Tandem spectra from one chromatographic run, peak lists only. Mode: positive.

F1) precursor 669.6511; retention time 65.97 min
283.197 13
284.190 22
311.330 14
312.328 22
609.446 15
611.536 9
626.795 10
651.567 100
652.612 39
653.425 10

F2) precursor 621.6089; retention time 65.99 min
345.425 27
346.426 56
347.404 47
363.394 49
364.383 100
365.443 79
392.480 14
393.404 20
565.377 18
603.590 26

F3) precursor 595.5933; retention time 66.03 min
141.168 26
156.197 17
197.232 31
198.238 19
239.284 28
281.157 58
298.351 49
320.349 33
337.404 52
338.353 100

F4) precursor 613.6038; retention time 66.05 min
356.230 31
357.089 21
358.094 30
459.464 23
553.498 14
557.434 21
577.385 12
595.587 100
596.476 26
604.802 19

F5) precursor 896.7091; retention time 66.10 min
184.059 38
321.289 42
492.316 60
528.338 69
572.482 47
601.544 41
613.964 76
853.705 100
878.540 66
891.092 77

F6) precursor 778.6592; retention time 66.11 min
183.976 100
185.029 29
186.024 8
387.224 5
390.278 4
392.311 13
654.714 26
655.935 5
743.664 4
760.526 6

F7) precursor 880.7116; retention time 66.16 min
183.963 100
185.139 11
186.091 4
575.515 4
739.696 14
821.553 34
836.918 7
837.775 8
852.050 4
862.521 5

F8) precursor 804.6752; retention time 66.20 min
184.004 100
185.003 28
186.019 14
621.672 2
709.402 2

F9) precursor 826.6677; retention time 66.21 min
183.953 100
586.536 7
620.936 6
677.772 7
766.998 12
767.718 55
768.696 6
771.451 6
808.926 14
809.847 6

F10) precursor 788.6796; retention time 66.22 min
184.017 100
185.039 7
352.076 6
457.431 8
505.266 19
508.563 7
690.666 8
702.798 7
732.488 9
771.836 8

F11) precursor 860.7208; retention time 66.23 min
330.200 25
573.262 26
686.691 96
704.627 45
728.856 35
736.853 100
774.037 34
800.035 34
817.850 61
842.667 62

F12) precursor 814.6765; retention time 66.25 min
183.967 100
504.405 13
522.475 14
558.526 16
744.079 10
755.626 31
778.831 10
790.444 16
796.415 42
797.855 15

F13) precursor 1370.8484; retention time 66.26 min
810.501 56
1023.764 47
1031.887 49
1223.657 47
1276.844 44
1311.755 76
1336.203 74
1344.807 44
1354.193 84
1355.577 100

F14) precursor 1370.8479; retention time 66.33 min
504.446 39
519.328 45
809.628 63
1118.911 41
1171.028 52
1175.023 38
1262.579 45
1283.894 94
1352.583 80
1354.007 100

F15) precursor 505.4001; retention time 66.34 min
155.022 56
159.073 38
245.184 43
253.032 73
259.154 100
299.222 36
311.192 38
319.202 71
487.460 76
488.390 88

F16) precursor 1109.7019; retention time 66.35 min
388.911 7
390.107 5
661.786 34
662.792 11
663.892 6
827.639 7
1051.807 100
1091.459 10
1092.098 25
1100.486 6

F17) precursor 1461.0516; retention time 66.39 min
876.567 80
881.727 37
886.398 77
1067.070 38
1338.288 45
1375.911 56
1442.115 44
1442.818 39
1443.498 100
1444.144 47

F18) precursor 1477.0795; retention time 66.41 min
601.659 31
602.637 27
603.475 9
873.477 18
874.587 17
875.606 100
876.534 73
877.601 20
878.622 11
899.558 9

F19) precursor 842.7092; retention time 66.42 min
184.059 100
299.224 14
503.184 21
511.436 14
544.524 13
560.594 14
586.496 18
612.619 21
787.610 34
824.924 33

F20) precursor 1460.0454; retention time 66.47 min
579.863 34
604.597 47
814.278 38
863.583 59
879.614 49
1313.911 53
1407.505 34
1416.363 38
1425.185 37
1441.314 100

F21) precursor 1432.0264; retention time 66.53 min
579.498 27
581.755 43
826.734 27
851.435 30
853.569 100
854.660 61
1267.836 30
1358.349 23
1414.287 75
1428.846 19

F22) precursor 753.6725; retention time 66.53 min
362.344 31
364.212 48
365.367 27
392.330 96
393.278 74
655.530 100
656.538 26
695.625 67
735.674 61
736.639 55

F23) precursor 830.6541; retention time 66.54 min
184.029 50
185.026 12
186.082 4
689.692 100
812.898 3

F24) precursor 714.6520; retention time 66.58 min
439.425 37
440.370 77
441.395 80
468.448 64
469.453 75
496.486 24
497.461 33
524.507 65
525.509 100
553.533 35

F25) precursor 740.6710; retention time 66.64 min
440.384 57
441.412 48
466.415 37
467.481 40
469.447 36
494.517 39
495.504 45
550.514 59
551.555 100
723.682 37

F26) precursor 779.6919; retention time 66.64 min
146.981 25
164.006 6
184.073 100
185.076 13
186.077 15
379.040 5
554.271 5
597.488 8
656.628 8
666.171 5

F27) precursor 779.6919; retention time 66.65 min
389.360 20
392.258 44
420.434 11
464.136 10
597.588 14
721.730 100
737.752 32
745.816 17
762.723 36
763.366 11

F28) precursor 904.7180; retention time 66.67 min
184.109 68
596.082 29
620.306 28
621.354 100
622.327 47
722.560 77
781.712 35
845.783 65
873.466 25
886.801 61

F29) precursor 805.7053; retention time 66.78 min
124.999 3
184.073 100
185.077 24
186.077 30
187.081 7
192.951 3
214.821 3
532.170 3
647.802 2
711.935 3

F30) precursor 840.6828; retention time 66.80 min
184.041 62
449.267 48
462.113 36
503.178 49
557.996 92
781.646 70
815.066 47
822.873 100
825.124 64
831.623 100

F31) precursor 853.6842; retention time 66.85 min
184.024 100
185.012 6
485.346 6
571.413 12
712.597 25
793.742 7
794.745 41
809.696 7
810.729 33
835.818 16

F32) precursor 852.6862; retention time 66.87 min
183.988 73
566.623 5
667.556 3
669.731 3
711.795 34
792.703 10
793.755 100
809.677 48
810.603 2
834.911 7

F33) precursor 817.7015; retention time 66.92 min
183.953 100
185.045 14
185.967 2
561.570 3
671.754 4
676.779 9
693.785 8
799.863 17
800.701 2
801.852 2

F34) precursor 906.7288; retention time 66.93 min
429.400 30
580.886 26
622.706 41
723.642 48
809.908 49
847.636 100
848.624 44
888.292 44
889.190 29
897.659 26

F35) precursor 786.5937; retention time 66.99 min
184.064 100
264.330 10
392.364 9
503.236 24
504.468 10
534.371 13
699.860 10
726.844 13
727.874 13
768.710 60

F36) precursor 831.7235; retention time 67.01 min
125.000 5
184.073 100
185.077 16
186.077 12

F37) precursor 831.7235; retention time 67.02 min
184.031 28
185.004 5
186.078 4
647.669 12
689.793 7
690.735 10
691.726 100
773.713 6
814.637 13
815.745 9

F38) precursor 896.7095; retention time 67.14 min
184.044 100
492.454 38
614.656 20
639.651 13
798.888 16
809.660 14
836.798 32
853.602 14
878.051 24
878.937 14

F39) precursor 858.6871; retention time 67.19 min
184.044 28
575.531 8
604.564 4
627.617 5
715.812 4
717.809 100
798.827 5
799.758 8
840.916 16
841.847 5

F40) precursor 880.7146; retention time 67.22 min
183.997 100
185.050 4
283.264 5
284.259 3
592.519 4
614.564 3
697.607 3
739.751 11
821.777 17
837.748 23

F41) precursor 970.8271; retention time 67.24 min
527.533 33
537.511 52
645.656 29
711.692 28
787.573 71
910.652 50
911.525 35
952.304 100
953.074 61
954.083 28

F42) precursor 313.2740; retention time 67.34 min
81.067 7
97.045 5
109.102 12
123.167 7
137.159 9
221.268 9
239.196 52
257.247 55
295.309 4
313.278 100

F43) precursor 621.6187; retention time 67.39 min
141.145 32
169.170 31
183.176 56
197.235 40
239.264 60
309.266 100
347.396 99
365.392 66
381.331 66
565.277 34

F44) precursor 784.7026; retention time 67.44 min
184.123 28
501.555 63
502.511 100
515.528 19
516.469 29
598.686 42
611.545 20
612.658 44
626.565 25
766.550 17

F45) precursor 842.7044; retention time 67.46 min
184.006 100
464.456 4
496.305 5
547.560 5
571.538 9
597.508 4
807.813 5
823.934 4
825.175 5
825.855 30

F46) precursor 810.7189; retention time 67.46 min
120.966 4
146.982 27
184.073 100
207.998 5
264.269 11
308.983 4
331.854 3
546.655 3
605.540 3
713.477 3

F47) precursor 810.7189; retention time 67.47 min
183.988 8
209.091 6
294.369 10
481.492 5
502.603 8
528.517 11
630.729 100
648.822 28
750.744 6
751.622 19

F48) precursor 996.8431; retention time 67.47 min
313.271 31
425.303 15
535.629 15
537.572 100
555.590 42
563.742 13
961.997 14
978.344 12
979.171 11
979.849 15

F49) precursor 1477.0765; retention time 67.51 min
601.653 45
602.697 23
603.690 8
857.446 15
873.665 20
874.688 15
875.553 100
876.554 82
877.642 15
878.646 17

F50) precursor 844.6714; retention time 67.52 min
184.070 100
185.106 6
460.416 4
461.300 6
462.256 28
587.664 4
784.862 4
785.681 45
826.935 7
827.798 20

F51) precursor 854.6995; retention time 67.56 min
183.969 100
184.972 12
589.543 2
593.587 2

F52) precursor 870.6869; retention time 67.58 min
183.992 100
462.227 6
488.315 9
492.454 7
551.592 5
558.455 6
746.833 12
811.690 6
852.229 9
853.574 7

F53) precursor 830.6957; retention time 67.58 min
184.001 100
185.000 22
186.028 9
689.713 17
812.927 3

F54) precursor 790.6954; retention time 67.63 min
184.074 60
252.974 22
505.126 48
507.392 27
524.509 52
563.947 25
709.500 26
731.740 25
732.768 30
772.791 100

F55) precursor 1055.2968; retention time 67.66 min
355.135 93
356.104 78
389.968 64
504.067 51
729.197 60
752.743 43
959.007 44
1022.942 45
1038.197 50
1038.984 100

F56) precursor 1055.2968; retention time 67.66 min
267.033 22
281.091 52
355.105 100
356.200 42
429.184 35
430.083 40
503.135 51
504.089 43
577.247 19
1037.832 21

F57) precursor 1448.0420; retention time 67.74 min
847.565 42
848.595 100
849.750 48
850.648 64
873.627 91
874.666 62
876.654 53
1430.229 47
1430.984 72
1440.163 54

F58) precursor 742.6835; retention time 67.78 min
184.151 27
375.405 26
468.668 22
469.529 37
599.632 24
683.708 100
684.692 94
697.790 26
724.430 42
725.808 55

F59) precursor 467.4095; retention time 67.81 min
109.113 18
123.092 18
125.089 4
137.039 15
155.054 76
165.157 8
183.102 26
211.138 37
221.242 11
239.200 100

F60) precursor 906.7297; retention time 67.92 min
183.996 100
283.314 7
311.187 4
585.976 4
592.569 5
723.677 9
765.821 6
846.822 5
847.711 17
889.903 3

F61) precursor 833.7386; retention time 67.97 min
125.000 2
184.073 100
185.077 24
186.077 15
187.081 2

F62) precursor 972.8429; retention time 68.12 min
313.301 20
401.446 20
537.628 100
555.585 73
645.620 13
912.718 15
913.717 14
937.914 13
954.964 28
955.876 14

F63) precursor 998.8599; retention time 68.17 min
313.276 27
427.398 13
535.588 6
537.553 100
555.576 39
563.732 9
581.578 7
963.863 9
980.593 17
981.483 8

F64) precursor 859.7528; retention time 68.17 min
125.000 2
184.073 100
185.077 21
186.077 12
718.678 4

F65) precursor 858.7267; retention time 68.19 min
183.955 100
185.016 26
185.942 9
594.530 3
603.653 3
717.730 36
799.557 3
802.711 3
840.524 4
841.766 12

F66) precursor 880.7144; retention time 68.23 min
183.993 100
535.569 4
592.585 4
614.603 4
739.736 9
820.723 15
821.653 54
822.673 3
837.771 11
862.748 3

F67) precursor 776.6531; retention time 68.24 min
183.990 41
493.399 22
494.553 37
548.394 28
576.661 58
578.716 23
604.595 100
733.766 31
751.166 20
758.710 95

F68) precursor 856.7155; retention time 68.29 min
184.023 100
184.972 13
840.139 4
840.898 4

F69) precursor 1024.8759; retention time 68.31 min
313.132 14
339.282 21
427.307 14
563.598 100
577.600 7
581.576 48
989.895 27
1006.146 12
1007.025 21
1008.123 9

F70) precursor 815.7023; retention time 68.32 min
184.237 45
432.524 42
479.489 42
549.574 77
587.827 42
669.638 51
717.622 59
797.870 100
798.789 43
799.794 35

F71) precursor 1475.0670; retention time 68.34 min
853.646 47
871.511 100
873.526 61
874.533 86
875.551 85
876.609 56
899.729 95
900.695 73
1415.385 43
1457.541 94

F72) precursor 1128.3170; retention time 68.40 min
355.036 75
789.217 74
805.654 46
910.802 49
911.792 77
940.763 46
1069.909 100
1086.256 56
1110.746 64
1112.152 99

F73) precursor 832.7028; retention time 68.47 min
184.174 94
501.498 54
553.357 26
580.561 27
648.009 16
649.549 39
706.666 100
769.841 27
773.563 35
786.357 55

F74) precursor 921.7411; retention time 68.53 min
576.616 9
577.554 11
600.628 20
601.595 25
602.638 21
603.591 22
623.642 14
625.625 10
905.030 15
905.913 100

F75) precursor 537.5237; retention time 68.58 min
151.157 34
159.100 45
161.188 53
199.017 26
239.290 39
240.256 67
310.296 55
363.235 100
481.481 41
524.191 57

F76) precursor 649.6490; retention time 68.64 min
183.161 18
225.258 16
239.236 27
253.247 14
267.230 16
297.225 36
337.348 29
375.363 61
393.418 55
649.652 100

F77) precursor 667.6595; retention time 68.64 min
173.078 6
283.252 12
311.314 13
327.159 7
407.409 7
557.500 7
585.664 9
608.514 7
660.167 8
667.669 100

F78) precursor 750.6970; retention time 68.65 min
184.073 100
185.077 24
186.078 10
361.273 3
387.290 8

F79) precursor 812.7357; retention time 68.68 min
120.966 2
184.073 100
207.998 17
339.290 3
605.543 2
627.528 2
753.584 2

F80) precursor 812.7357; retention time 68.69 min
184.081 7
474.465 4
530.582 5
531.563 4
557.557 4
605.699 4
753.639 10
795.187 6
795.891 6
812.724 100

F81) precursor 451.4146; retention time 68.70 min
95.110 15
97.136 15
123.141 19
135.143 27
137.099 12
163.131 6
165.189 9
191.208 13
205.220 9
307.361 100

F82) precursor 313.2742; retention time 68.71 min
81.102 3
111.121 3
123.111 20
137.133 7
151.146 11
165.216 4
179.094 3
187.119 3
257.288 100
295.298 10

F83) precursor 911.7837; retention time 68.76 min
112.845 3
184.073 100
185.076 9
477.672 3
536.702 3
562.506 3
566.679 3
686.166 4
781.089 3
911.795 49

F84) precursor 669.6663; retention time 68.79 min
283.212 31
284.279 21
311.253 34
312.281 37
313.352 28
329.169 33
609.469 18
613.133 27
651.606 100
652.457 27

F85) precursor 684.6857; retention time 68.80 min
143.016 26
149.045 34
221.084 30
225.043 31
239.094 22
341.017 60
355.070 57
359.028 100
360.029 19
429.088 25

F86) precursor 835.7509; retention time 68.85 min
497.552 53
523.628 100
541.412 52
550.565 57
580.555 58
636.473 63
776.797 75
777.751 92
817.672 62
818.988 55

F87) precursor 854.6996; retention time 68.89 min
184.049 100
480.467 5
588.625 7
597.515 6
600.574 4
614.556 7
794.867 3
795.741 25
835.808 5
836.782 7

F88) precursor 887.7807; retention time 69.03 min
95.086 7
121.101 4
184.073 93
185.078 8
211.250 4
219.799 4
497.351 4
606.476 4
633.548 5
887.767 100

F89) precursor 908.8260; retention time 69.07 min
283.273 49
626.168 74
670.533 21
849.781 100
850.787 32
881.788 32
890.127 37
890.943 55
891.695 32
892.305 20

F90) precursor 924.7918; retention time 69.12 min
576.552 10
577.616 11
601.574 10
602.596 21
603.591 22
624.624 8
625.606 13
627.570 10
907.166 11
907.857 100

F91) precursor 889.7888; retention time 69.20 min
549.547 7
575.452 5
577.357 5
607.541 8
633.650 9
829.774 7
831.111 4
871.818 9
872.796 36
889.797 100

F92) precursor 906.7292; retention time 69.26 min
550.579 33
551.659 29
562.485 27
602.578 38
623.681 47
624.881 46
625.643 63
640.734 37
654.572 28
888.876 100

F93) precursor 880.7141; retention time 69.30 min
184.049 100
596.656 18
597.607 23
598.611 26
599.622 33
601.514 8
623.789 10
625.681 21
820.894 11
821.767 48

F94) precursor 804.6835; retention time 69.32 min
183.990 100
185.110 10
522.517 12
548.563 31
550.566 27
575.562 10
576.598 13
577.580 11
604.606 11
786.764 27

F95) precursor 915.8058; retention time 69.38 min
611.785 31
633.627 33
634.618 35
647.609 39
855.766 40
857.654 39
880.179 37
897.817 72
898.896 100
899.635 39

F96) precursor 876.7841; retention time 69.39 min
575.578 20
577.558 33
579.623 18
595.538 90
597.563 81
599.567 81
621.537 75
623.560 37
817.714 63
859.847 100

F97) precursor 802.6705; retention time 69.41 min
184.063 100
463.251 10
544.576 3
689.583 5
718.317 7
740.873 12
756.420 9
758.809 12
778.918 12
784.825 42

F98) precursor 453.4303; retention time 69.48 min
113.049 25
127.142 27
141.145 34
155.106 45
169.201 36
197.204 71
213.235 20
225.270 52
263.280 32
281.236 100

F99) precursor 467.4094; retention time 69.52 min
109.119 9
137.054 13
151.174 8
155.070 61
165.198 6
211.146 8
221.198 8
239.225 100
295.288 6
450.364 15

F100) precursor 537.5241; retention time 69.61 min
127.168 12
225.204 31
239.289 25
263.289 15
281.210 100
282.110 13
477.531 8
504.243 21
519.511 31
520.267 63

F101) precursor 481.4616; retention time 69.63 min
109.122 77
113.155 41
123.138 80
183.202 100
197.171 54
207.202 49
241.227 43
307.337 67
425.466 59
464.544 63

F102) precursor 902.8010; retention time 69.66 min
563.599 28
564.623 31
599.559 47
602.611 30
621.577 95
623.577 39
625.632 29
647.578 45
843.774 52
885.875 100

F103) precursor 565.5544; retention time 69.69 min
233.076 28
239.237 60
309.257 62
315.334 57
327.333 29
355.254 27
404.425 28
491.584 32
495.690 26
509.225 100

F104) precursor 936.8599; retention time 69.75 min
387.249 26
445.278 34
473.024 32
615.544 38
680.266 37
877.820 100
902.139 40
904.931 27
918.342 64
919.067 72

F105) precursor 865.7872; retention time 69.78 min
177.069 41
184.073 95
263.080 48
267.048 40
463.820 49
471.946 41
487.418 57
583.473 100
606.219 45
609.488 77

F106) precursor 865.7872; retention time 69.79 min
553.522 39
583.584 82
597.602 59
598.696 41
599.879 55
609.612 100
610.478 35
611.718 50
806.737 36
847.949 39

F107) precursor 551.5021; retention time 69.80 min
123.097 9
137.103 10
165.192 6
211.264 9
221.237 11
238.279 9
239.211 100
265.274 10
267.294 7
495.316 13

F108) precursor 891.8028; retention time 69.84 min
340.180 76
579.889 71
596.583 77
599.845 73
608.527 85
609.582 75
621.688 96
635.562 100
637.476 92
883.131 88

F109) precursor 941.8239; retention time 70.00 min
546.280 22
585.610 28
657.222 31
659.651 22
661.734 23
685.763 17
688.662 17
885.923 15
896.011 22
923.936 100

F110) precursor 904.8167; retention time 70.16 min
597.565 4
599.582 6
601.577 10
603.616 9
604.575 4
605.650 4
623.545 100
625.571 41
649.592 6
887.978 6

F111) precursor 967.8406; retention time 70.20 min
549.737 31
575.598 32
600.676 40
657.719 25
685.567 75
695.844 25
713.756 38
910.842 27
948.946 100
949.970 68

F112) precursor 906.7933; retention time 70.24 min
561.552 20
599.608 6
623.563 30
624.649 17
625.581 16
626.654 8
649.532 11
650.596 5
889.827 26
906.804 100

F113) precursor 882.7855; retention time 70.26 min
527.693 30
598.559 20
599.505 25
600.622 25
601.529 100
627.641 13
629.647 22
653.801 13
757.803 16
865.974 68

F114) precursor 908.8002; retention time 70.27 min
125.000 3
184.073 100
185.077 12
186.077 3

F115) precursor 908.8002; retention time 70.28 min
599.474 17
600.610 20
601.574 27
623.672 20
624.601 61
625.525 100
626.627 54
627.563 34
651.550 30
652.659 34

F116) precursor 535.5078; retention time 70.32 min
123.105 12
205.219 21
211.140 15
237.233 10
251.227 15
281.277 28
289.251 48
293.186 12
295.265 16
307.341 100

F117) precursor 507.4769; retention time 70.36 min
123.142 10
135.129 22
137.180 19
149.146 13
177.221 11
191.176 15
225.158 22
247.227 11
289.290 77
307.286 100

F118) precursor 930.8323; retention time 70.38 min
599.480 14
625.668 13
629.583 11
630.660 18
631.677 16
645.628 10
649.553 47
675.585 17
912.943 12
913.868 100

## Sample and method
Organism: Homo sapiens
Acquired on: LTQ Orbitrap Velos
Strain: Calu-3
Treatment: mock infection
Method: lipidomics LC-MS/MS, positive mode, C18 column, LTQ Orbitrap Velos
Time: 12 h
Material: cultured lung cells, lipid extract
Extract: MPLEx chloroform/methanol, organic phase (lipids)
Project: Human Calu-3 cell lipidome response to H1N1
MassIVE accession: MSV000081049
